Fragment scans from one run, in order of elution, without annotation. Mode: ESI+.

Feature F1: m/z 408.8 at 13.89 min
89.1 (41), 107.2 (4), 130.2 (4), 133.2 (28), 151.2 (6), 177.3 (6), 195.3 (100), 196.3 (7), 391.7 (4)

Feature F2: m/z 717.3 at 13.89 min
85.2 (12), 89.1 (100), 117.2 (11), 133.2 (90), 173.5 (35), 177.3 (28), 503.8 (39), 504.8 (16), 700.2 (15), 717.3 (50)

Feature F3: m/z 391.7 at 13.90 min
87.1 (6), 89.1 (84), 107.2 (7), 130.2 (9), 133.2 (47), 151.2 (11), 173.5 (14), 177.3 (9), 195.3 (100), 196.3 (6)

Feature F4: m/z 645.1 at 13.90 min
87.1 (7), 89.1 (98), 133.2 (100), 173.5 (21), 173.5 (11), 177.3 (25), 221.4 (7), 459.7 (83), 460.7 (15), 645.1 (54)

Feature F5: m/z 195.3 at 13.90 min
89.1 (100), 130.2 (10), 133.2 (30), 136.2 (6), 146.8 (6), 146.8 (8), 146.9 (9), 151.2 (6), 173.5 (6), 195.3 (17)

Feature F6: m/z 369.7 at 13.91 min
86.1 (2), 87.5 (1), 173.5 (7), 245.4 (1), 324.6 (4), 358.0 (1), 369.6 (2), 369.7 (100), 369.8 (4), 369.8 (21)

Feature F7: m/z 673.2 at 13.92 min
87.1 (10), 89.1 (100), 133.2 (88), 173.5 (16), 177.3 (32), 459.7 (49), 460.7 (14), 656.1 (22), 657.2 (13), 673.2 (54)

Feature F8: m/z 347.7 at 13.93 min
69.1 (7), 71.2 (31), 85.2 (25), 89.1 (100), 103.2 (7), 113.2 (7), 130.1 (5), 133.2 (12), 151.2 (80), 173.5 (6)

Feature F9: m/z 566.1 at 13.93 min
281.6 (32), 282.6 (100), 283.6 (22), 299.6 (31), 309.6 (34), 310.6 (98), 311.6 (22), 327.7 (26), 328.7 (8), 566.1 (60)

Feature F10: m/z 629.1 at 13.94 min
89.1 (100), 130.2 (8), 133.2 (90), 177.3 (29), 221.4 (8), 415.7 (56), 416.7 (13), 612.1 (34), 613.1 (15), 629.1 (65)

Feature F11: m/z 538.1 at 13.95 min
173.5 (3), 281.6 (29), 282.6 (91), 282.6 (43), 283.6 (100), 284.6 (13), 299.6 (31), 300.6 (41), 301.6 (7), 521.0 (3)

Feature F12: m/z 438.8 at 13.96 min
89.1 (51), 130.2 (5), 133.2 (46), 151.2 (5), 177.3 (7), 195.3 (5), 239.4 (100), 240.4 (8), 421.8 (5)

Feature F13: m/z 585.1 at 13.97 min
85.2 (9), 89.1 (100), 130.2 (8), 133.2 (81), 177.3 (26), 371.6 (56), 372.6 (13), 568.0 (36), 569.0 (18), 585.1 (37)

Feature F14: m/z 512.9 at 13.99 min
89.1 (81), 130.2 (8), 133.2 (85), 173.5 (16), 177.3 (23), 239.4 (7), 283.5 (13), 327.5 (100), 328.5 (23), 512.9 (14)

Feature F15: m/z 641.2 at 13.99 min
173.5 (5), 283.5 (100), 284.5 (16), 641.2 (40)

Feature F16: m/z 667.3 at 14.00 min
173.5 (34), 234.7 (3), 248.9 (3), 283.5 (96), 284.5 (19), 309.6 (82), 310.6 (21), 311.6 (7), 505.0 (3), 667.3 (100)

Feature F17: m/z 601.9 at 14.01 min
89.1 (17), 133.2 (20), 135.2 (100), 136.2 (8), 173.5 (24), 173.5 (9), 189.2 (12), 269.4 (9), 415.7 (7), 602.1 (8)

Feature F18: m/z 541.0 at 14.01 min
71.2 (11), 89.1 (100), 130.2 (10), 133.2 (89), 177.3 (25), 327.5 (85), 328.5 (18), 523.9 (34), 524.9 (20), 541.0 (23)

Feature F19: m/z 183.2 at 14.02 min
60.0 (20), 73.0 (9), 114.1 (37), 119.1 (40), 132.1 (10), 142.1 (100), 155.1 (32), 173.5 (18), 173.5 (9), 183.2 (8)

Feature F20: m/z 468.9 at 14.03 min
89.1 (100), 90.2 (17), 130.1 (24), 133.2 (62), 134.2 (23), 173.5 (19), 177.3 (18), 283.5 (79), 284.5 (67), 453.8 (19)

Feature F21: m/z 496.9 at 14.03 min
71.2 (12), 89.1 (100), 130.2 (10), 133.2 (76), 177.3 (26), 283.5 (98), 284.5 (15), 479.9 (59), 480.9 (22), 496.9 (16)

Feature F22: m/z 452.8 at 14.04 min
71.2 (13), 89.1 (100), 90.2 (16), 133.2 (73), 134.2 (18), 173.5 (17), 177.3 (10), 239.4 (87), 240.4 (54), 436.8 (70)

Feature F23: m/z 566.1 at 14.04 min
281.6 (26), 282.6 (100), 283.6 (19), 299.6 (32), 300.6 (8), 309.6 (33), 310.6 (95), 311.6 (18), 327.7 (31), 566.1 (55)

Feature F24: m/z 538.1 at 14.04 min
173.5 (4), 281.6 (34), 282.6 (100), 283.6 (21), 299.6 (35), 300.6 (8), 538.1 (33)

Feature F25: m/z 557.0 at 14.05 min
89.1 (100), 133.2 (95), 134.2 (7), 173.5 (8), 177.3 (25), 327.5 (8), 371.6 (98), 372.6 (24), 539.9 (9), 557.0 (25)

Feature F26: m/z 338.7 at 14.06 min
69.1 (27), 81.2 (15), 83.2 (29), 95.2 (16), 97.2 (28), 109.2 (13), 111.2 (13), 303.6 (21), 321.6 (34), 338.7 (100)

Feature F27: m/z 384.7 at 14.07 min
69.1 (12), 81.2 (8), 83.2 (13), 95.2 (9), 97.2 (14), 135.3 (7), 303.6 (12), 321.6 (22), 338.7 (100), 339.7 (27)

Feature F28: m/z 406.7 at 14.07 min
89.1 (2), 173.5 (3), 173.5 (4), 195.3 (2), 360.7 (51), 361.7 (12), 406.7 (2), 406.7 (100)

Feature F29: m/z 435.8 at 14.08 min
71.2 (24), 87.1 (14), 89.1 (100), 133.2 (69), 173.5 (26), 177.3 (13), 195.3 (19), 239.4 (39), 391.7 (14), 435.8 (12)

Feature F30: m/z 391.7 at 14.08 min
71.2 (23), 85.2 (19), 89.1 (100), 130.2 (9), 133.2 (46), 149.2 (9), 151.2 (12), 173.5 (11), 195.3 (52), 391.7 (20)

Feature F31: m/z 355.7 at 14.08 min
71.1 (100), 71.2 (6), 72.1 (69), 89.2 (43), 95.2 (5), 173.5 (28), 310.6 (42), 311.6 (7), 355.6 (40), 355.7 (17)

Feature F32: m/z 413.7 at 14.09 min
69.0 (2), 81.1 (3), 146.8 (2), 146.9 (2), 163.3 (2), 173.5 (3), 308.6 (11), 390.4 (2), 413.7 (3), 413.7 (100)

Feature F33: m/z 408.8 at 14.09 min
71.2 (13), 89.1 (75), 130.2 (9), 133.2 (44), 151.2 (8), 177.3 (10), 195.3 (100), 196.3 (8), 391.7 (50), 392.7 (13)

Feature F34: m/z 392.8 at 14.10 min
87.1 (5), 89.1 (13), 133.2 (5), 143.1 (21), 173.5 (3), 195.3 (7), 311.4 (100)

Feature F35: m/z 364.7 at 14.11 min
71.2 (26), 85.2 (17), 89.1 (100), 107.2 (5), 130.2 (12), 133.2 (32), 151.2 (94), 152.3 (5), 347.7 (42), 348.7 (11)

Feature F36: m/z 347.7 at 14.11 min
71.2 (27), 85.2 (16), 89.1 (100), 107.2 (3), 130.2 (4), 133.2 (18), 151.2 (43), 347.7 (3)

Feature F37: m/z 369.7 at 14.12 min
85.2 (4), 86.1 (12), 103.2 (7), 309.6 (3), 310.6 (2), 324.6 (3), 369.7 (100), 369.7 (3), 369.8 (2), 369.8 (15)

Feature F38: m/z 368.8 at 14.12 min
85.2 (15), 86.1 (47), 101.2 (5), 103.2 (22), 173.5 (11), 309.6 (5), 310.6 (13), 324.6 (7), 368.8 (4), 368.8 (100)

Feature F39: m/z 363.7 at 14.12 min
71.2 (24), 85.2 (18), 89.1 (100), 107.2 (3), 130.2 (5), 133.2 (28), 151.2 (93), 195.3 (6), 285.6 (3), 347.7 (47)

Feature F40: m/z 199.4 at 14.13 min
55.1 (7), 72.1 (9), 74.2 (100), 83.2 (6), 91.1 (6), 100.2 (32), 146.9 (6), 158.3 (29), 173.5 (8), 199.4 (33)

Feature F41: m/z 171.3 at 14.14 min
50.7 (4), 55.1 (21), 63.0 (7), 70.1 (5), 72.1 (74), 83.2 (27), 89.2 (53), 130.3 (18), 149.8 (4), 171.3 (100)

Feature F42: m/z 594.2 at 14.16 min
173.5 (5), 173.5 (10), 282.6 (4), 309.6 (36), 310.6 (100), 311.6 (22), 327.7 (33), 328.7 (6), 594.2 (36)

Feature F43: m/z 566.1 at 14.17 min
281.6 (33), 282.6 (100), 283.6 (19), 299.6 (37), 300.6 (8), 309.6 (36), 310.6 (89), 311.6 (19), 327.7 (33), 566.1 (63)

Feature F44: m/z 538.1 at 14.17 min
173.5 (6), 281.6 (28), 282.6 (73), 282.6 (32), 283.6 (100), 284.6 (10), 299.6 (22), 300.6 (31), 301.6 (6)

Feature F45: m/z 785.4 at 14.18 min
161.8 (10), 173.5 (48), 173.5 (23), 259.4 (9), 309.6 (100), 310.6 (21), 448.1 (10), 565.6 (10), 579.1 (11), 785.4 (17)

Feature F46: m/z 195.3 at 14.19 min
68.3 (6), 89.1 (100), 130.2 (17), 133.2 (30), 154.3 (13), 163.9 (6), 172.1 (6), 173.5 (53), 173.5 (22), 195.3 (24)

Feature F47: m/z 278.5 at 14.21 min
151.2 (27), 166.3 (66), 173.5 (4), 173.5 (5), 201.2 (28), 219.3 (100), 278.5 (72)

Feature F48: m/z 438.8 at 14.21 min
89.1 (49), 130.2 (4), 133.2 (40), 151.2 (4), 173.5 (4), 177.3 (7), 195.3 (5), 239.4 (100), 240.4 (8), 421.8 (6)

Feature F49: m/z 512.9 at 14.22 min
89.1 (80), 133.2 (74), 134.2 (6), 173.5 (6), 177.3 (20), 283.5 (11), 327.5 (100), 328.5 (17), 495.9 (10), 512.9 (14)

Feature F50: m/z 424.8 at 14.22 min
89.1 (53), 133.2 (44), 151.2 (6), 173.5 (4), 177.3 (8), 195.3 (11), 239.4 (100), 240.4 (7), 343.5 (4), 407.7 (8)

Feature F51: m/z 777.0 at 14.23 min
223.3 (27), 285.3 (38), 299.4 (74), 355.4 (100), 356.4 (30), 359.4 (51), 371.5 (63), 372.5 (22), 429.5 (27), 445.6 (23)

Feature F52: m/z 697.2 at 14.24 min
89.1 (8), 173.5 (8), 173.5 (7), 309.6 (100), 310.6 (24), 311.6 (16), 364.6 (5), 425.7 (7), 680.2 (6), 697.2 (8)

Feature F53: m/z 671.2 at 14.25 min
89.1 (7), 113.9 (5), 144.2 (5), 147.3 (5), 173.4 (5), 173.5 (6), 173.5 (25), 283.5 (100), 284.5 (25), 671.2 (10)

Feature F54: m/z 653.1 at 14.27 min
89.1 (8), 133.2 (6), 173.5 (5), 173.5 (27), 282.6 (5), 309.6 (100), 310.6 (21), 562.1 (8), 636.1 (6), 653.1 (7)

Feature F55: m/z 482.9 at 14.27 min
89.1 (64), 130.2 (7), 133.2 (52), 177.3 (17), 195.3 (3), 239.4 (5), 283.5 (100), 284.5 (14), 465.8 (7), 482.9 (6)

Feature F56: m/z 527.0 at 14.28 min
89.1 (73), 133.2 (72), 173.5 (6), 177.3 (19), 239.4 (4), 283.5 (6), 327.5 (100), 328.5 (25), 509.9 (7), 527.0 (13)

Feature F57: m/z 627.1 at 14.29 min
89.1 (8), 173.5 (45), 280.5 (8), 283.5 (100), 284.5 (22), 452.1 (5), 487.7 (6), 604.0 (5), 610.1 (11), 627.1 (15)

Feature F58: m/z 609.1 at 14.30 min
173.5 (16), 201.3 (5), 280.5 (6), 309.6 (100), 310.6 (20), 310.6 (7), 327.7 (5), 564.1 (13), 592.0 (7), 593.0 (6)

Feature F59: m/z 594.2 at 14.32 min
173.5 (9), 173.5 (5), 282.6 (6), 309.6 (29), 310.6 (100), 311.6 (23), 327.7 (29), 328.7 (8), 594.0 (5), 594.2 (42)

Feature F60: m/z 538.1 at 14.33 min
173.5 (4), 281.6 (30), 282.6 (100), 283.5 (27), 283.6 (21), 299.6 (33), 300.6 (7), 538.1 (25)

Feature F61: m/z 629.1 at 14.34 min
89.1 (100), 133.2 (82), 173.5 (29), 177.3 (21), 415.7 (71), 416.7 (14), 588.1 (28), 589.1 (16), 629.0 (37), 629.1 (37)

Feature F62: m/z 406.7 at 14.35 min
89.1 (16), 173.5 (35), 173.5 (18), 195.3 (9), 227.4 (27), 283.5 (17), 360.7 (49), 361.7 (16), 406.7 (8), 406.7 (100)

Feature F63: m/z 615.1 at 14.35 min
89.1 (100), 90.2 (11), 133.2 (62), 134.2 (15), 146.9 (13), 170.9 (10), 173.5 (11), 177.3 (29), 415.7 (46), 416.7 (51)

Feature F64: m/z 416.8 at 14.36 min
133.2 (16), 147.2 (17), 210.4 (100), 219.4 (19), 287.5 (76), 288.5 (13), 304.5 (74), 305.5 (12), 360.6 (34), 416.8 (13)

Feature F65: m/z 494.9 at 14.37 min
87.1 (5), 173.5 (10), 173.5 (12), 283.5 (100), 284.5 (15), 288.6 (3), 477.9 (3), 495.1 (18)

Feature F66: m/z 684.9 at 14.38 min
91.1 (27), 173.5 (35), 225.3 (31), 239.3 (32), 355.4 (63), 359.4 (100), 360.4 (34), 429.5 (88), 430.5 (55), 684.9 (30)

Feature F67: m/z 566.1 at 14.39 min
281.6 (33), 282.6 (100), 283.6 (18), 299.6 (29), 309.6 (36), 310.6 (98), 311.6 (24), 327.7 (34), 328.7 (9), 566.1 (67)

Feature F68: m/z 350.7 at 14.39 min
85.2 (7), 89.1 (68), 91.8 (5), 133.2 (10), 146.8 (6), 151.2 (100), 173.5 (16), 173.6 (6), 176.6 (5), 232.9 (6)

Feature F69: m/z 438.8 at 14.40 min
89.1 (54), 130.2 (5), 133.2 (51), 151.2 (5), 173.5 (5), 177.3 (9), 195.3 (6), 239.4 (100), 240.4 (8), 421.8 (5)

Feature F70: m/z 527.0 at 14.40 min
89.1 (64), 133.2 (67), 134.2 (6), 173.5 (5), 177.3 (16), 239.4 (5), 327.5 (100), 328.5 (20), 509.9 (6), 527.0 (17)

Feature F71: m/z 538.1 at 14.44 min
173.5 (3), 281.6 (31), 282.6 (100), 283.6 (20), 299.6 (32), 300.6 (8), 538.1 (32)

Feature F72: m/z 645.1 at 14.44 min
87.1 (10), 89.1 (100), 133.2 (90), 173.5 (10), 173.5 (20), 175.3 (7), 177.3 (26), 459.7 (89), 460.7 (14), 645.1 (45)

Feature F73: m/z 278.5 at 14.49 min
76.2 (3), 151.2 (20), 166.3 (48), 173.5 (9), 201.2 (31), 219.3 (100), 278.5 (62)

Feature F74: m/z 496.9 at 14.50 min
89.1 (71), 130.2 (7), 133.2 (59), 173.5 (6), 173.5 (7), 177.3 (17), 283.5 (100), 284.5 (16), 479.9 (5), 496.9 (5)

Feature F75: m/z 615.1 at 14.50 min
87.1 (6), 89.1 (100), 133.2 (87), 173.5 (15), 177.3 (24), 221.4 (5), 327.5 (6), 415.7 (69), 416.7 (19), 615.1 (35)

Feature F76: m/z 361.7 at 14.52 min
71.2 (100), 85.2 (60), 86.4 (7), 97.2 (9), 103.5 (7), 122.2 (7), 151.2 (9), 173.5 (38), 296.0 (6), 312.5 (6)

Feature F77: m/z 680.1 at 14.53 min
173.5 (55), 493.7 (24), 495.8 (100), 549.9 (35), 551.9 (49), 606.0 (27), 608.0 (54), 662.1 (31), 664.1 (90), 680.1 (37)

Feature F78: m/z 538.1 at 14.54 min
173.5 (3), 281.6 (35), 282.6 (100), 283.6 (23), 299.6 (39), 300.6 (7), 538.1 (35)

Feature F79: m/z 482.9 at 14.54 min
89.1 (65), 133.2 (50), 173.5 (6), 177.3 (15), 195.3 (6), 239.4 (4), 283.5 (100), 284.5 (13), 465.8 (7), 482.9 (5)

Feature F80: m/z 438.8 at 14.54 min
89.1 (43), 133.2 (39), 151.2 (4), 177.3 (5), 195.3 (4), 239.4 (100), 240.4 (8), 421.8 (6)

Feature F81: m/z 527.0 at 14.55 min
89.1 (79), 130.2 (6), 133.2 (83), 173.5 (15), 177.3 (19), 221.4 (7), 327.5 (100), 328.5 (22), 509.9 (8), 527.0 (18)

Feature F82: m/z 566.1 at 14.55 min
281.6 (31), 282.6 (100), 283.6 (22), 299.6 (31), 309.6 (37), 310.6 (97), 311.6 (22), 327.7 (31), 328.7 (8), 566.1 (69)

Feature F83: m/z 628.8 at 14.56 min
114.2 (26), 223.3 (43), 225.3 (15), 285.3 (35), 299.4 (35), 355.4 (100), 356.4 (30), 359.4 (23), 371.5 (57), 372.5 (18)

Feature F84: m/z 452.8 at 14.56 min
89.1 (54), 133.2 (41), 134.2 (3), 151.2 (4), 173.5 (4), 177.3 (7), 239.4 (100), 240.4 (8), 435.8 (5)

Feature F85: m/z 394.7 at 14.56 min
89.1 (44), 107.2 (4), 133.2 (27), 151.2 (6), 177.3 (6), 195.3 (100), 196.3 (6), 377.7 (4)

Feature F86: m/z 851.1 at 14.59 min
173.5 (19), 223.3 (21), 285.3 (42), 299.4 (46), 355.4 (100), 356.4 (45), 359.4 (52), 371.5 (44), 372.5 (23), 429.5 (27)

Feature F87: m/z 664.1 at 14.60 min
173.5 (25), 383.5 (14), 439.6 (41), 495.8 (100), 496.8 (33), 551.9 (56), 552.9 (25), 608.0 (62), 609.0 (25), 664.1 (43)

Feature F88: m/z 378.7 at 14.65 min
71.2 (19), 85.2 (9), 89.1 (100), 107.2 (9), 133.2 (24), 151.2 (81), 173.5 (20), 195.3 (12), 338.7 (10), 361.7 (27)

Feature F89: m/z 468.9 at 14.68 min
89.1 (61), 133.2 (44), 173.5 (7), 173.5 (5), 177.3 (13), 239.4 (8), 283.5 (100), 284.5 (13), 451.8 (6), 468.9 (6)

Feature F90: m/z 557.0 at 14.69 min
89.1 (98), 133.2 (100), 134.2 (7), 173.5 (16), 177.3 (22), 327.5 (9), 371.6 (95), 372.6 (33), 540.0 (9), 557.0 (26)

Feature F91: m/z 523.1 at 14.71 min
72.2 (2), 90.0 (2), 95.1 (2), 123.1 (2), 129.9 (2), 173.5 (15), 213.8 (2), 282.6 (2), 298.6 (2), 523.1 (100)

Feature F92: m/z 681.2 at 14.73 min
173.5 (26), 439.6 (26), 495.8 (100), 496.8 (38), 551.9 (59), 552.9 (27), 608.0 (59), 609.0 (31), 664.1 (78), 665.1 (47)

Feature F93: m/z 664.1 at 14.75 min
173.5 (10), 383.5 (10), 439.6 (43), 495.8 (100), 496.8 (33), 551.9 (58), 552.9 (23), 608.0 (51), 609.0 (25), 664.1 (37)

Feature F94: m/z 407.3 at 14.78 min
72.7 (2), 89.1 (5), 128.9 (2), 133.2 (3), 173.5 (13), 195.3 (2), 239.4 (3), 339.6 (2), 391.4 (2), 407.3 (100)

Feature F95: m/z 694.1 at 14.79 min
117.2 (15), 173.5 (41), 309.6 (16), 311.6 (19), 439.6 (23), 495.8 (90), 551.9 (45), 608.0 (46), 664.1 (100), 694.1 (51)

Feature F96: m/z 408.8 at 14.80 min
89.1 (41), 130.2 (5), 133.2 (22), 151.2 (5), 173.5 (12), 177.3 (5), 195.3 (100), 196.3 (7), 197.4 (5), 391.7 (4)

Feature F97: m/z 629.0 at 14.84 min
89.1 (14), 133.2 (10), 136.2 (5), 404.5 (15), 405.5 (3), 415.7 (10), 516.8 (24), 517.8 (8), 629.0 (100), 629.1 (4)

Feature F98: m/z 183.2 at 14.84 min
57.0 (14), 60.0 (25), 73.0 (10), 101.1 (30), 114.1 (43), 119.1 (100), 142.1 (10), 142.1 (81), 155.1 (12), 173.5 (12)

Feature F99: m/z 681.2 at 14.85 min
439.6 (29), 440.6 (11), 495.8 (100), 496.8 (34), 551.9 (71), 552.9 (27), 608.0 (61), 609.0 (30), 664.1 (78), 665.1 (48)

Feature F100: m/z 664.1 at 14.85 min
383.5 (14), 439.6 (44), 440.6 (11), 495.8 (100), 496.8 (33), 551.9 (58), 552.9 (25), 608.0 (54), 609.0 (26), 664.1 (44)

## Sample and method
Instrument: Orbitrap ID-X
This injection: run type: blank; method: Orbitrap ID-X, positive mode, MS2
Project: DOM Interlab-LCMS 2021 - lab13
